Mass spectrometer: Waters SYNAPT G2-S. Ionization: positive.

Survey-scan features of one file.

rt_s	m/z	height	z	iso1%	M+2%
23	365.1338	4.3e3	-	-	-
23	652.4094	4.3e3	1	53	-
23	430.3877	4.3e3	1	35	-
23	327.1675	4.2e3	-	-	-
23	516.2417	4.2e3	-	-	-
23	591.3542	4.1e3	1	43	-
23	353.2656	4.1e3	-	-	-
23	91.0544	4.1e3	-	-	-
23	682.4199	4.0e3	1	61	-
23	321.3147	4.0e3	-	-	-
23	368.4245	4.0e3	-	-	-
23	187.0963	4.0e3	-	-	-
23	402.3565	3.9e3	-	-	-
23	168.1019	3.8e3	-	-	-
23	231.1125	3.7e3	-	-	-
23	289.0866	3.6e3	-	-	-
23	307.1277	3.5e3	-	-	-
23	395.2058	3.5e3	-	-	-
23	928.6912	3.5e3	1	64	-
23	109.0648	3.5e3	-	-	-
23	726.4454	3.5e3	1	52	-
23	696.4350	3.4e3	1	55	-
23	455.1221	3.3e3	-	-	-
23	352.1928	3.3e3	-	-	-
23	722.5028	3.3e3	-	-	-
23	429.3718	3.3e3	-	-	-
23	792.5658	3.2e3	1	51	-
23	358.2265	3.1e3	-	-	-
23	647.4119	3.1e3	-	-	-
23	83.0856	3.1e3	-	-	-
23	332.3304	3.0e3	-	-	-
23	483.3704	2.9e3	-	-	-
23	823.3121	2.8e3	-	-	-
23	511.2706	2.8e3	-	-	-
23	839.2873	2.8e3	-	-	-
23	599.3240	2.7e3	-	-	-
23	440.2094	2.7e3	-	-	-
23	305.1119	2.6e3	-	-	-
23	221.1377	2.6e3	-	-	-
23	367.1489	2.5e3	-	-	-
